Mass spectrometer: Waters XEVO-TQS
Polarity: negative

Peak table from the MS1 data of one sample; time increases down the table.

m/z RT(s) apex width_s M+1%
118.875 607 9.8e5 26 -
65.866 607 9.5e5 13 -
178.925 607 8.9e5 16 -
178.733 607 8.4e5 24 -
196.530 607 7.4e5 37 -
134.752 607 6.3e5 24 -
158.887 607 6.0e5 13 -
116.827 610 2.5e6 16 -
194.866 610 1.6e6 16 -
141.090 610 1.6e6 37 -
140.514 610 1.0e6 18 -
190.961 610 7.9e5 95 -
117.019 612 2.5e6 16 -
232.956 612 1.0e6 18 -
336.531 612 9.7e5 21 -
191.025 612 7.8e5 61 -
72.908 612 7.3e5 24 -
154.470 612 7.1e5 32 -
156.967 612 6.7e5 18 -
232.507 612 5.7e5 24 -
165.033 612 4.7e5 34 -
116.891 615 2.9e6 13 -
174.572 615 1.6e6 16 -
82.959 615 9.1e5 21 -
216.503 615 9.1e5 18 -
196.722 615 8.5e5 32 -
105.943 615 7.6e5 34 -
195.634 615 6.1e5 29 -
336.723 615 3.2e5 16 -
172.907 618 3.4e6 29 -
119.003 618 1.6e6 13 -
140.962 618 1.2e6 34 -
175.276 618 9.3e5 61 -
199.155 618 6.0e5 21 -
99.029 618 5.1e5 63 -
94.419 618 4.6e5 26 -
172.459 620 1.9e6 26 -
216.695 620 1.4e6 21 -
191.345 620 1.4e6 18 -
174.636 620 1.2e6 53 -
220.920 620 9.6e5 18 -
118.555 620 8.5e5 13 -
141.282 620 7.9e5 45 -
221.177 620 7.6e5 18 -
94.611 623 1.7e6 21 -
233.020 623 1.4e6 40 -
166.506 623 1.2e6 21 -
254.721 623 1.0e6 47 -
164.905 623 7.2e5 16 -
116.955 626 3.9e6 11 -
172.843 626 3.3e6 16 -
172.715 626 2.7e6 26 -
166.890 626 1.8e6 26 -
337.235 626 4.9e5 18 -
223.097 626 4.1e5 32 -
210.614 626 3.4e5 32 -
116.570 628 1.9e6 11 -
141.154 628 1.6e6 26 -
96.660 628 1.3e6 16 -
255.233 628 6.4e5 24 -
155.558 628 5.1e5 21 -
154.982 631 1.9e6 21 -
156.903 631 1.5e6 11 -
257.153 631 6.7e5 21 -
232.635 631 5.2e5 18 -
141.026 634 1.4e6 13 -
172.395 634 1.3e6 26 -
119.195 634 1.1e6 29 -
173.356 634 9.8e5 47 -
220.984 634 9.6e5 11 -
65.802 634 8.7e5 26 -
118.043 634 7.9e5 29 -
164.649 634 6.4e5 42 -
337.171 634 5.3e5 18 -
196.914 636 2.1e6 18 -
140.898 636 1.3e6 16 -
208.885 636 6.5e5 29 -
197.042 636 6.0e5 16 -
97.108 636 5.5e5 21 -
304.972 636 4.3e5 32 -
138.977 636 3.7e5 29 -
216.631 639 1.5e6 24 -
140.578 639 1.3e6 21 -
336.659 639 1.1e6 24 -
155.238 639 1.1e6 26 -
336.851 639 9.2e5 24 -
232.699 639 8.9e5 11 -
233.084 639 7.4e5 34 -
94.995 641 2.6e6 47 -
194.609 641 2.2e6 18 -
154.790 641 1.4e6 16 -
174.956 641 1.3e6 53 -
336.915 641 1.1e6 50 -
336.467 641 1.0e6 16 -
196.786 641 9.1e5 61 -
197.298 641 7.8e5 21 -
154.470 641 7.7e5 13 -
336.403 641 7.7e5 45 -
169.194 641 5.7e5 18 -
304.844 641 5.5e5 34 -
172.971 644 3.1e6 37 -
168.106 644 5.2e5 18 -
117.339 647 1.4e6 11 -
336.723 647 1.2e6 18 -
195.250 647 9.9e5 24 -
256.769 647 5.3e5 21 -
194.738 649 1.5e6 24 -
106.071 649 1.3e6 13 -
174.892 649 9.8e5 29 -
156.647 649 9.7e5 21 -
156.839 649 9.5e5 18 -
65.737 649 8.6e5 8 -
157.159 649 8.1e5 18 -
164.521 649 7.1e5 21 -
190.576 649 6.4e5 24 -
292.682 649 6.3e5 13 -
65.994 652 1.5e6 8 -
140.834 652 1.4e6 21 -
217.079 652 1.3e6 16 -
156.967 652 7.4e5 29 -
106.007 652 4.5e5 40 -
158.887 652 4.2e5 26 -
95.124 655 3.8e6 11 -
94.803 655 2.7e6 11 -
95.252 655 2.0e6 13 -
194.994 655 1.6e6 29 -
116.506 655 1.3e6 61 -
258.690 655 8.6e5 18 -
255.489 655 6.4e5 24 -
305.036 655 5.5e5 18 -
116.442 657 1.6e6 21 -
209.077 657 1.0e6 18 -
65.866 657 8.5e5 29 -
166.378 657 6.1e5 29 -
66.250 657 4.9e5 26 -
58.439 660 1.6e6 26 -
173.292 660 1.3e6 16 -
336.787 660 9.3e5 16 -
140.898 660 8.7e5 16 -
82.575 660 8.4e5 16 -
133.280 660 6.8e5 21 -
164.969 660 6.2e5 29 -
169.002 660 5.2e5 18 -
95.059 662 1.9e6 18 -
266.820 662 1.3e6 29 -
197.106 662 9.1e5 29 -
165.033 662 5.6e5 18 -
166.954 665 1.8e6 34 -
141.154 665 1.6e6 21 -
258.818 665 1.3e6 24 -
167.082 665 1.2e6 24 -
175.020 665 1.2e6 21 -
216.503 665 7.2e5 42 -
114.970 665 7.0e5 26 -
66.122 665 5.8e5 29 -
196.082 665 5.2e5 24 -
122.140 665 4.8e5 21 -
196.978 668 1.5e6 13 -
62.088 668 7.4e5 16 -
221.049 668 5.8e5 42 -
196.530 668 5.4e5 16 -
114.842 668 5.2e5 18 -
336.467 670 1.4e6 16 -
216.631 670 1.1e6 32 -
65.673 670 9.3e5 21 -
336.531 670 7.9e5 45 -
118.747 670 7.8e5 45 -
293.002 670 6.8e5 37 -
195.058 673 1.6e6 29 -
194.674 673 1.5e6 58 -
167.146 673 1.3e6 34 -
119.067 673 1.1e6 29 -
116.827 676 3.1e6 11 -
116.763 676 2.5e6 24 -
140.962 676 1.1e6 18 -
208.693 676 1.1e6 16 -
154.470 676 8.0e5 34 -
196.658 676 7.7e5 32 -
61.960 676 7.1e5 8 -
167.338 676 4.2e5 16 -
116.570 678 1.8e6 32 -
154.918 678 1.5e6 16 -
174.764 678 1.5e6 11 -
140.642 678 1.3e6 29 -
154.598 678 1.2e6 37 -
172.395 678 1.2e6 32 -
232.635 678 9.1e5 24 -
197.234 678 6.7e5 32 -
208.885 678 6.6e5 21 -
266.756 678 5.6e5 45 -
211.126 678 5.6e5 26 -
157.223 678 5.5e5 40 -
201.139 678 4.8e5 29 -
173.804 678 4.3e5 29 -
172.523 681 1.9e6 42 -
141.282 681 1.4e6 26 -
167.274 681 1.0e6 105 -
119.259 681 6.8e5 37 -
139.170 681 5.5e5 29 -
172.587 684 2.5e6 13 -
